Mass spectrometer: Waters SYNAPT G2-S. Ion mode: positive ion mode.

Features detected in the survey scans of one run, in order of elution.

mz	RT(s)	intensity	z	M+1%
346.787	569	2.5e2	-	-
130.087	569	2.4e2	-	-
373.232	573	2.1e3	-	-
351.249	573	1.2e3	-	-
319.262	573	8.1e2	-	-
467.292	573	6.6e2	-	-
441.296	573	5.3e2	-	-
227.124	573	5.0e2	-	-
143.959	573	4.9e2	-	-
445.166	573	4.6e2	-	-
157.083	573	3.9e2	-	-
166.085	573	3.2e2	-	-
168.114	573	3.2e2	-	-
126.091	573	2.7e2	-	-
376.259	573	2.5e2	-	-
141.066	573	2.2e2	-	-
381.264	573	2.0e2	-	-
187.126	578	1.6e3	-	-
429.243	578	8.5e2	-	-
138.055	578	6.6e2	-	-
329.228	578	6.4e2	-	-
220.111	578	6.2e2	-	-
300.788	578	6.0e2	-	-
489.192	578	5.0e2	-	-
320.863	578	4.0e2	-	-
216.129	578	3.7e2	-	-
195.123	578	3.6e2	-	-
637.242	578	3.5e2	-	-
255.121	578	3.2e2	-	-
268.850	581	7.5e2	-	-
368.775	581	6.6e2	-	-
241.178	581	6.5e2	-	-
316.761	581	5.9e2	-	-
350.255	581	5.8e2	-	-
421.231	581	5.0e2	-	-
449.199	581	4.9e2	-	-
164.118	581	4.3e2	-	-
139.087	581	4.2e2	-	-
285.130	581	4.1e2	-	-
533.221	581	3.8e2	-	-
302.078	581	3.6e2	-	-
609.258	581	3.4e2	-	-
472.810	581	3.2e2	-	-
427.209	581	2.9e2	-	-
373.220	581	2.4e2	-	-
200.863	586	1.8e3	-	-
279.093	586	1.6e3	1	27
684.201	586	1.5e3	-	-
216.836	586	1.3e3	1	17
685.200	586	1.1e3	-	-
515.353	586	9.1e2	-	-
201.073	586	8.7e2	-	-
376.317	586	8.3e2	-	-
284.821	586	8.3e2	-	-
686.199	586	7.9e2	1	48
136.022	586	5.3e2	-	-
384.750	586	4.9e2	-	-
137.071	586	4.5e2	-	-
104.070	586	4.4e2	-	-
247.166	586	4.0e2	-	-
549.191	586	3.7e2	-	-
402.356	586	3.7e2	-	-
284.296	586	3.1e2	-	-
152.081	586	3.0e2	-	-
383.318	586	2.6e2	-	-
427.300	589	1.3e3	-	-
471.326	589	8.6e2	-	-
325.233	589	8.3e2	-	-
232.896	589	6.4e2	-	-
252.875	589	5.6e2	-	-
376.215	589	4.7e2	-	-
577.245	589	3.3e2	-	-
161.107	589	3.1e2	-	-
332.734	589	3.0e2	-	-
559.091	589	2.9e2	-	-
420.883	589	2.7e2	-	-
126.066	589	2.5e2	-	-
171.149	594	1.8e3	-	-
361.146	594	1.5e3	-	-
171.099	594	1.4e3	-	-
257.135	594	1.0e3	-	-
250.177	594	9.8e2	-	-
352.808	594	5.8e2	-	-
232.810	594	5.7e2	-	-
245.136	594	5.4e2	-	-
368.871	594	5.0e2	-	-
352.898	594	4.7e2	-	-
336.838	594	4.6e2	-	-
339.251	594	4.3e2	-	-
193.132	594	4.1e2	-	-
166.108	594	3.4e2	-	-
166.134	594	2.9e2	-	-
150.128	594	2.2e2	-	-
130.160	594	2.0e2	-	-
273.094	597	2.1e3	-	-
199.180	597	1.3e3	-	-
109.076	597	8.6e2	-	-
224.029	597	7.5e2	-	-
315.178	597	7.2e2	-	-
229.068	597	6.4e2	-	-
284.813	597	5.9e2	-	-
206.877	597	4.0e2	-	-
329.193	597	3.5e2	-	-
175.096	597	2.6e2	-	-
121.076	597	2.2e2	-	-
230.247	601	6.5e2	-	-
151.097	601	4.2e2	-	-
414.272	601	3.8e2	-	-
178.122	601	3.8e2	-	-
561.375	601	3.8e2	-	-
359.201	601	3.3e2	-	-
221.163	601	3.0e2	-	-
357.115	601	2.4e2	-	-
373.215	601	2.3e2	-	-
213.110	606	1.0e3	-	-
176.118	606	8.5e2	-	-
243.120	606	7.3e2	-	-
347.131	606	4.4e2	-	-
135.003	606	3.8e2	-	-
401.141	606	3.3e2	-	-
313.163	606	2.9e2	-	-
558.094	606	2.6e2	-	-
164.129	606	2.2e2	-	-
164.106	606	2.0e2	-	-
301.074	609	1.5e3	-	-
216.923	609	6.2e2	-	-
155.154	609	4.2e2	-	-
274.097	609	3.1e2	-	-
623.283	609	2.4e2	-	-
631.274	609	2.2e2	-	-
284.294	614	1.4e3	-	-
405.171	614	1.0e3	-	-
163.097	614	4.5e2	-	-
178.134	614	3.9e2	-	-
566.887	614	2.3e2	-	-
472.814	614	2.1e2	-	-
383.312	617	7.1e2	-	-
189.112	617	4.1e2	-	-
359.104	617	3.6e2	-	-
436.857	617	3.0e2	-	-
154.097	617	2.9e2	-	-
197.129	617	2.8e2	-	-
556.768	617	2.8e2	-	-
593.216	617	2.6e2	-	-
208.143	617	2.4e2	-	-
245.099	622	8.9e2	-	-
164.118	622	5.4e2	-	-
133.076	622	5.3e2	-	-
505.165	622	4.2e2	-	-
231.121	622	4.2e2	-	-
222.850	622	3.1e2	-	-
179.128	622	3.1e2	-	-
177.138	622	2.6e2	-	-
384.750	622	2.4e2	-	-
126.078	622	2.2e2	-	-
261.130	625	8.3e2	-	-
165.113	625	7.6e2	-	-
354.283	625	5.4e2	-	-
218.108	625	5.3e2	-	-
130.065	625	4.3e2	-	-
233.081	625	3.8e2	-	-
305.156	625	3.5e2	-	-
174.103	625	3.1e2	-	-
187.095	629	4.0e2	-	-
353.209	629	3.5e2	-	-
229.105	629	3.4e2	-	-
493.223	629	3.3e2	-	-
208.110	629	3.0e2	-	-
366.241	629	2.3e2	-	-
292.072	629	2.3e2	-	-
284.330	629	2.2e2	-	-
377.121	634	1.1e3	-	-
255.121	634	3.9e2	-	-
231.118	634	3.3e2	-	-
549.188	634	3.0e2	-	-
682.786	634	2.6e2	-	-
164.081	634	2.5e2	-	-
368.781	634	2.1e2	-	-
410.844	637	5.7e2	-	-
834.741	637	3.4e2	-	-
550.620	637	3.3e2	-	-
241.177	637	3.3e2	-	-
677.461	637	3.3e2	-	-
533.218	637	3.2e2	-	-
258.136	637	3.0e2	-	-
141.102	637	2.9e2	-	-
396.871	637	2.7e2	-	-
504.844	637	2.4e2	-	-
207.123	637	2.3e2	-	-
370.868	637	2.2e2	-	-
355.286	637	2.2e2	-	-
168.137	637	1.9e2	-	-
331.208	642	6.1e2	-	-
215.089	642	5.6e2	-	-
498.898	642	2.6e2	-	-
414.212	642	2.1e2	-	-
181.134	642	1.7e2	-	-
125.107	645	1.9e3	-	-
553.380	645	1.0e3	-	-
376.219	645	3.1e2	-	-
138.092	645	2.7e2	-	-
187.144	645	2.6e2	-	-
380.899	645	1.8e2	-	-
213.146	650	7.8e2	-	-
110.071	650	6.7e2	-	-
239.089	650	5.6e2	-	-
465.171	650	4.9e2	-	-
650.848	650	4.4e2	-	-
362.150	650	3.6e2	-	-
672.759	650	2.9e2	-	-
305.100	650	2.8e2	-	-
189.139	650	2.2e2	-	-
588.802	650	2.0e2	-	-
122.072	650	1.9e2	-	-
249.048	653	3.8e2	-	-
201.110	653	3.7e2	-	-
640.818	653	2.7e2	-	-
417.115	653	2.7e2	-	-
302.077	653	2.6e2	-	-
165.048	653	2.5e2	-	-
725.293	653	1.8e2	-	-
639.214	657	1.2e3	-	-
802.794	657	3.9e2	-	-
166.085	657	3.0e2	-	-
845.700	657	1.6e2	-	-
444.244	657	1.5e2	-	-
441.296	661	1.6e3	-	-
355.282	661	4.2e2	-	-
761.580	661	3.6e2	-	-
294.938	661	3.2e2	-	-
818.762	661	3.2e2	-	-
175.123	661	3.2e2	-	-
179.118	661	3.1e2	-	-
229.104	661	3.0e2	-	-
277.104	661	2.6e2	-	-
155.118	661	2.4e2	-	-
682.795	665	5.2e2	-	-
255.119	665	3.9e2	-	-
768.758	665	2.3e2	-	-
400.817	665	2.2e2	-	-
808.738	665	1.9e2	-	-
172.097	665	1.8e2	-	-
181.110	665	1.7e2	-	-
382.314	669	6.9e2	-	-
530.844	669	4.9e2	-	-
750.777	669	3.8e2	-	-
818.773	669	3.0e2	-	-
204.123	669	2.2e2	-	-
259.116	669	2.1e2	-	-
377.119	673	1.1e3	-	-
368.424	673	2.5e2	-	-
724.783	673	2.4e2	-	-
188.130	673	2.1e2	-	-
181.134	673	1.6e2	-	-
145.986	673	1.6e2	-	-
261.130	678	7.2e2	-	-
260.898	678	5.7e2	-	-
614.805	678	4.8e2	-	-
305.157	678	4.0e2	-	-
166.110	678	3.6e2	-	-
461.141	678	3.0e2	-	-
489.192	678	2.3e2	-	-
366.239	678	2.2e2	-	-
520.817	678	2.2e2	-	-
536.790	678	2.2e2	-	-
325.271	678	2.1e2	-	-
363.104	678	2.1e2	-	-
217.146	678	1.8e2	-	-
301.178	678	1.3e2	-	-
152.118	681	6.6e2	-	-
557.091	681	4.7e2	-	-
215.091	681	3.7e2	-	-
292.071	681	3.1e2	-	-
257.099	681	2.5e2	-	-
740.748	681	2.2e2	-	-
259.152	681	2.1e2	-	-
462.861	684	1.3e3	1	16
301.161	684	6.3e2	-	-
164.119	684	6.0e2	-	-
208.112	684	2.3e2	-	-
548.814	684	2.3e2	-	-
685.433	689	2.0e3	-	-
462.858	689	1.3e3	-	-
150.103	689	9.1e2	-	-
190.134	689	4.1e2	-	-
258.279	689	3.4e2	-	-
221.162	689	3.3e2	-	-
127.086	689	3.0e2	-	-
414.212	689	2.7e2	-	-
714.745	689	2.4e2	-	-
303.104	693	5.0e2	-	-
192.114	693	2.6e2	-	-
152.082	693	2.4e2	-	-
377.176	693	2.3e2	-	-
588.805	693	2.2e2	-	-
258.137	693	2.1e2	-	-
505.162	693	2.0e2	-	-
229.155	693	1.8e2	-	-
290.075	697	4.5e2	-	-
386.842	697	4.4e2	-	-
740.757	697	2.2e2	-	-
616.806	697	2.0e2	-	-
334.097	697	1.8e2	-	-
756.719	697	1.7e2	-	-
357.147	701	8.3e2	-	-
373.119	701	7.8e2	-	-
485.299	701	5.1e2	-	-
301.140	701	3.7e2	-	-
356.191	701	3.0e2	-	-
400.218	701	2.8e2	-	-
287.146	701	2.6e2	-	-
337.235	701	2.3e2	-	-
150.092	701	2.0e2	-	-
577.242	701	1.9e2	-	-
195.111	701	1.9e2	-	-
153.139	701	1.8e2	-	-
750.785	705	4.9e2	-	-
425.131	705	4.0e2	-	-
387.101	705	3.0e2	-	-
189.053	705	2.9e2	-	-
259.113	705	2.7e2	-	-
470.804	705	2.0e2	-	-
124.076	705	1.8e2	-	-
530.848	709	5.5e2	-	-
371.125	709	4.6e2	-	-
187.094	709	3.4e2	-	-
609.259	709	2.9e2	-	-
163.123	709	2.7e2	-	-
176.080	709	2.3e2	-	-
172.111	709	2.2e2	-	-
178.097	709	2.1e2	-	-
130.160	709	2.0e2	-	-
232.811	709	2.0e2	-	-
656.793	709	1.9e2	-	-
166.121	709	1.4e2	-	-
110.071	712	8.0e2	-	-
389.093	712	5.4e2	-	-
150.977	712	3.7e2	-	-
549.191	712	3.1e2	-	-
557.099	712	2.9e2	-	-
126.087	712	2.0e2	-	-
329.228	712	2.0e2	-	-
391.094	712	1.9e2	-	-
199.094	712	1.8e2	-	-
123.092	717	1.5e3	-	-
354.284	717	6.2e2	-	-
230.245	717	3.1e2	-	-
179.154	717	2.7e2	-	-
277.104	717	2.5e2	-	-
562.791	720	4.5e2	-	-
505.166	720	3.7e2	-	-
396.869	720	3.6e2	-	-
366.138	720	3.1e2	-	-
262.179	720	3.1e2	-	-
289.151	720	3.0e2	-	-
378.123	720	2.7e2	-	-
361.245	720	2.2e2	-	-
550.630	720	1.7e2	-	-
566.889	720	1.6e2	-	-
204.150	720	1.6e2	-	-
303.141	720	1.5e2	-	-
208.145	720	1.5e2	-	-
779.146	725	8.1e2	-	-
195.124	725	2.9e2	-	-
259.093	725	2.1e2	-	-
123.100	725	1.5e2	-	-
780.148	728	7.2e2	-	-
165.112	728	6.5e2	-	-
614.804	728	6.4e2	-	-
758.216	728	5.0e2	-	-
203.128	728	2.8e2	-	-
445.166	728	2.6e2	-	-
164.106	728	2.0e2	-	-
141.066	728	1.5e2	-	-
781.144	733	6.3e2	1	41
818.762	733	3.3e2	-	-
245.118	733	2.8e2	-	-
179.119	733	2.6e2	-	-
325.272	733	1.7e2	-	-
244.123	733	1.3e2	-	-
375.213	736	2.0e3	1	22
179.064	736	1.1e3	-	-
147.092	736	4.9e2	-	-
240.003	736	4.4e2	-	-
227.122	736	3.6e2	-	-
421.234	736	3.0e2	-	-
104.071	736	2.9e2	-	-
606.775	736	2.5e2	-	-
498.897	736	2.2e2	-	-
329.194	740	2.5e2	-	-
401.141	740	2.4e2	-	-
274.097	740	2.1e2	-	-
489.190	740	2.1e2	-	-
747.550	740	1.5e2	-	-
159.091	740	1.3e2	-	-
273.167	745	1.9e3	-	-
139.123	745	6.5e2	-	-
216.127	745	4.5e2	-	-
834.749	745	3.7e2	-	-
220.111	745	3.3e2	-	-
